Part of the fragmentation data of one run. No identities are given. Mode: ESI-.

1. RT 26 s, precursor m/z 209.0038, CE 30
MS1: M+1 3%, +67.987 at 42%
(127.000, 100),
(141.016, 24)

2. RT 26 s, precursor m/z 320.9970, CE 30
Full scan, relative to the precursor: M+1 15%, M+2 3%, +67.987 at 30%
(141.016, 100)

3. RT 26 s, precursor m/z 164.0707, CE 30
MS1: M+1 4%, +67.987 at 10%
(72.008, 21),
(122.035, 24),
(147.044, 100),
(164.071, 72)

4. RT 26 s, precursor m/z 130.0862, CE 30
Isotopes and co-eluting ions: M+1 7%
(130.086, 100)

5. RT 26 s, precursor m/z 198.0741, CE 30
(116.071, 18),
(130.086, 100),
(142.123, 4),
(170.118, 10),
(184.043, 7)

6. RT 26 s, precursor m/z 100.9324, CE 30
(99.925, 80),
(100.932, 100)

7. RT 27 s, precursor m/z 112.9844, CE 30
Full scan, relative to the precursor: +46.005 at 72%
(74.030, 22),
(85.028, 100)

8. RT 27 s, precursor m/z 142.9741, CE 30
(71.012, 88),
(85.028, 92),
(115.007, 81),
(116.024, 100),
(131.853, 84)

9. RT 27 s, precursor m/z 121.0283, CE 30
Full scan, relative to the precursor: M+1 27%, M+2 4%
(93.033, 19),
(108.021, 3),
(121.028, 100)

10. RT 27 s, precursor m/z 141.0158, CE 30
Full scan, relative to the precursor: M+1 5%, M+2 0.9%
(71.880, 84),
(78.968, 87),
(84.061, 82),
(92.966, 77),
(95.077, 90),
(99.885, 83),
(102.068, 89),
(102.900, 78),
(107.858, 100),
(109.054, 92),
(110.960, 84),
(111.008, 74),
(123.008, 79)

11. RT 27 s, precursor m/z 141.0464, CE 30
(78.778, 100),
(90.502, 95)

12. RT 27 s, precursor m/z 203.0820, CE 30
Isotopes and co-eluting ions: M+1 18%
(72.008, 16),
(74.023, 28),
(116.049, 85),
(118.040, 3),
(121.028, 9),
(134.035, 7),
(142.065, 22),
(159.092, 28),
(161.046, 6),
(174.992, 7),
(203.082, 100)

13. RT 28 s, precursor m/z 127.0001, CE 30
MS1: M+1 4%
(76.915, 81),
(77.990, 70),
(80.997, 82),
(81.003, 100),
(94.911, 87),
(105.025, 79),
(106.987, 88),
(115.008, 77),
(127.001, 81)

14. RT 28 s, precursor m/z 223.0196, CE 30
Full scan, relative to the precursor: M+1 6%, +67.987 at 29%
(141.016, 100)

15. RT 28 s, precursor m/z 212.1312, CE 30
(92.049, 25),
(130.086, 8),
(136.043, 18),
(141.001, 31),
(146.097, 46),
(148.112, 100),
(156.012, 20)

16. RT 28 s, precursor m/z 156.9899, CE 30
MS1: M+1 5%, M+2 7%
(89.023, 71),
(98.938, 54),
(113.925, 100),
(116.025, 13),
(130.040, 18)

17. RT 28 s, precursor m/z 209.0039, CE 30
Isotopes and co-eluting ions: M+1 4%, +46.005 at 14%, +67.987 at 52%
(127.000, 100),
(141.016, 27)

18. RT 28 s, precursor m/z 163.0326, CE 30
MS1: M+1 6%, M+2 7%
(131.060, 4),
(163.033, 100)

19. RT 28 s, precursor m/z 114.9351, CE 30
(84.745, 2),
(114.935, 100)

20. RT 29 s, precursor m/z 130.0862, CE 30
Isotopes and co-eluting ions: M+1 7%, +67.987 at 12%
(89.013, 4),
(130.086, 100)

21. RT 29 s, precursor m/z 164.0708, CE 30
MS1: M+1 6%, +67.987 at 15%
(72.008, 14),
(122.035, 100),
(147.044, 58),
(164.070, 45)

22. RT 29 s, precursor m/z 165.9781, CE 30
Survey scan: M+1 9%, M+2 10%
(134.006, 6),
(138.055, 1),
(165.978, 100)

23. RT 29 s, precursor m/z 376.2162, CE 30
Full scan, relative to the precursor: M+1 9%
(96.959, 55),
(376.216, 100)

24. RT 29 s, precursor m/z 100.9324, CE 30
(85.580, 2),
(100.932, 100)

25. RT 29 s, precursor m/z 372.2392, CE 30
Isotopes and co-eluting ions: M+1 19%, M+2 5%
(112.069, 27),
(155.107, 46),
(208.134, 49),
(218.162, 100)

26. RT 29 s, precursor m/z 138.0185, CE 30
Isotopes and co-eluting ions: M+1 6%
(72.922, 2),
(76.049, 2),
(89.866, 2),
(108.020, 35),
(108.046, 2),
(111.847, 2),
(134.039, 2),
(138.019, 100)

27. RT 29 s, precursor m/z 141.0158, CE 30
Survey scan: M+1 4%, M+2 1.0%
(118.616, 100)

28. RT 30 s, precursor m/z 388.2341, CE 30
(76.012, 40),
(92.855, 44),
(100.679, 54),
(181.612, 43),
(184.293, 47),
(217.607, 100),
(217.628, 64),
(255.082, 55),
(328.250, 70)

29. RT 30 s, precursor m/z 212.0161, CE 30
(92.049, 26),
(134.027, 6),
(136.043, 22),
(141.000, 27),
(146.097, 42),
(148.112, 100),
(156.012, 19)

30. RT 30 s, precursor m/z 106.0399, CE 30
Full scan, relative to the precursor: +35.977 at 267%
(71.168, 2),
(75.010, 2),
(104.441, 2),
(106.040, 100)

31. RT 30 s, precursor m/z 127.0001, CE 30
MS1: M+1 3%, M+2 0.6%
(72.022, 85),
(83.112, 86),
(84.971, 88),
(86.890, 99),
(87.989, 77),
(88.921, 100),
(101.040, 80),
(102.130, 79),
(106.917, 83),
(110.904, 87),
(112.012, 88),
(112.026, 80),
(125.029, 94),
(125.125, 86)

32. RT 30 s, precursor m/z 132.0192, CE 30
(77.013, 98),
(91.029, 100),
(114.148, 34)

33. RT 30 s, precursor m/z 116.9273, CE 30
(77.973, 1),
(90.008, 1),
(99.925, 23),
(116.927, 100)

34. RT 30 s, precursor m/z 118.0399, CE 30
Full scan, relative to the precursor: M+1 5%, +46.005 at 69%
(91.029, 50),
(100.924, 16),
(118.040, 100)

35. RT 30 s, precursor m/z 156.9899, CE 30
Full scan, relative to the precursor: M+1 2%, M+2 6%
(75.007, 5),
(82.997, 4),
(89.013, 18),
(89.023, 7),
(93.052, 5),
(98.938, 29),
(113.925, 100),
(114.933, 7),
(116.024, 7),
(129.092, 6),
(130.040, 22),
(133.881, 5)

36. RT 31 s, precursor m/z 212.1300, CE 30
(92.049, 30),
(134.027, 5),
(136.043, 21),
(141.001, 27),
(146.097, 44),
(148.112, 100),
(156.011, 23)

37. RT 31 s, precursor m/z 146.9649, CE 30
(80.412, 97),
(106.158, 91),
(121.686, 91),
(134.549, 98),
(135.722, 90),
(140.336, 100)

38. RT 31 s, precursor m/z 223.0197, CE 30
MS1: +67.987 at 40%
(92.927, 4),
(112.122, 4),
(116.972, 17),
(141.016, 100),
(217.951, 18),
(219.181, 5)

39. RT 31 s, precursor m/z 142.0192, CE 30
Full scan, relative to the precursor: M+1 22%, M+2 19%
(86.966, 49),
(100.635, 63),
(115.030, 100)

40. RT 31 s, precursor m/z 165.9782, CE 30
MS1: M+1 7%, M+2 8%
(134.006, 5),
(138.055, 1),
(165.978, 100)

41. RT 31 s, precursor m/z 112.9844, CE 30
(82.883, 94),
(84.939, 99),
(85.924, 88),
(96.989, 84),
(103.126, 87),
(107.088, 100)

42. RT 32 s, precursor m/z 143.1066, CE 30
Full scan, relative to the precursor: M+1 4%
(84.874, 19),
(116.024, 37),
(143.107, 100)

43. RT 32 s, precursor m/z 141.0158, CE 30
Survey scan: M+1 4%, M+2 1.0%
(76.852, 84),
(81.001, 80),
(99.816, 100),
(131.371, 73),
(138.550, 70)

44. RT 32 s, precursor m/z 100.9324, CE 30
(70.664, 2),
(87.770, 2),
(100.932, 100)

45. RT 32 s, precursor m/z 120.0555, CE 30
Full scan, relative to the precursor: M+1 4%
(79.098, 5),
(83.030, 5),
(120.056, 100)

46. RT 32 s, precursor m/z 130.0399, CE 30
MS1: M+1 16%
(73.293, 12),
(89.013, 56),
(102.814, 13),
(130.039, 100)

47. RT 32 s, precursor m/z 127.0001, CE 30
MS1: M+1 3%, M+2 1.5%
(71.626, 90),
(85.754, 80),
(100.684, 98),
(122.046, 100)

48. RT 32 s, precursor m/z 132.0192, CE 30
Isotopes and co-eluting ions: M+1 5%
(77.013, 100),
(91.029, 92),
(91.084, 25),
(105.114, 23),
(114.899, 20),
(132.019, 24)

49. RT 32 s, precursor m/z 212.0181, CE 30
(92.049, 31),
(136.043, 19),
(141.000, 28),
(146.096, 41),
(148.112, 100),
(156.012, 20)

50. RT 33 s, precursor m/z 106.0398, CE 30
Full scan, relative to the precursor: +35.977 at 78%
(79.029, 3),
(95.195, 2),
(96.421, 3),
(104.475, 2),
(106.040, 100)

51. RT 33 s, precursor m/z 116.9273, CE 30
(73.028, 1),
(90.009, 1),
(99.925, 22),
(116.927, 100)

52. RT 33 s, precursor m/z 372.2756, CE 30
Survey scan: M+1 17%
(213.916, 100),
(236.168, 15),
(325.139, 12),
(335.858, 14)

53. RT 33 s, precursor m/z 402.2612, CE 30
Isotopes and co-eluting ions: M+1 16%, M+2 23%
(99.207, 68),
(128.533, 89),
(220.776, 100),
(375.516, 67)

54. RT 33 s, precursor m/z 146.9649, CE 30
(86.482, 89),
(87.655, 82),
(99.365, 100),
(120.714, 89)

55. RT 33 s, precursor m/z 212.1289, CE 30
(92.049, 33),
(134.027, 6),
(136.042, 19),
(141.000, 32),
(146.096, 49),
(148.112, 100),
(156.011, 25)

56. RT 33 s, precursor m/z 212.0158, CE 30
(92.049, 27),
(134.027, 5),
(136.043, 21),
(141.000, 32),
(146.096, 42),
(148.112, 100),
(156.012, 20)

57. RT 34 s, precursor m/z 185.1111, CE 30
(111.861, 1),
(116.928, 2),
(140.053, 7),
(140.896, 2),
(157.803, 1),
(158.035, 1),
(185.111, 100)

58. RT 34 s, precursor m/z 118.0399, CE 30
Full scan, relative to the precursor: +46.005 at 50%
(75.100, 7),
(91.029, 39),
(100.925, 45),
(118.040, 100)

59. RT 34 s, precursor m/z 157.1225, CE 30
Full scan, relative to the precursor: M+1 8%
(89.013, 1),
(91.029, 1),
(93.053, 1),
(98.938, 3),
(113.925, 8),
(116.024, 1),
(130.040, 1),
(157.122, 100)

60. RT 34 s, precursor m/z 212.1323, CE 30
(92.049, 27),
(134.027, 7),
(136.043, 21),
(141.000, 32),
(146.097, 39),
(148.112, 100),
(156.012, 20)

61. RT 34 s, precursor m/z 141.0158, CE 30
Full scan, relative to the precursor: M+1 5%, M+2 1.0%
(95.561, 62),
(124.772, 66),
(130.148, 65),
(141.019, 100)

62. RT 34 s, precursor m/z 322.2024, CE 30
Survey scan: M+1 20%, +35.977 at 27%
(90.077, 2),
(125.095, 3),
(126.832, 2),
(141.091, 14),
(153.091, 6),
(176.175, 2),
(184.133, 2),
(207.100, 3),
(212.129, 11),
(224.130, 3),
(305.175, 6),
(322.202, 100)

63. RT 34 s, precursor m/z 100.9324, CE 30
(90.583, 2),
(100.932, 100)

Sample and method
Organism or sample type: Homo sapiens
Acquired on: Thermo Q Exactive HF hybrid Orbitrap
Preparation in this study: Cells extracted with methanol/MTBE; reversed-phase CSH C18 UHPLC with Q Exactive HF Orbitrap, positive and negative ESI; MS-DIAL processing.
Study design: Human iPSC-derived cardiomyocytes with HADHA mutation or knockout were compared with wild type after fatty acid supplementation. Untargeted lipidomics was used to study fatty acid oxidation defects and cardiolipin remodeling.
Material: iPSC-derived cardiomyocytes
Genotype: HADHA knockout
Treatment: fatty acid supplementation
Method: reversed phase C18, negative mode
Time: 6 days
Mass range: lowmz
Project: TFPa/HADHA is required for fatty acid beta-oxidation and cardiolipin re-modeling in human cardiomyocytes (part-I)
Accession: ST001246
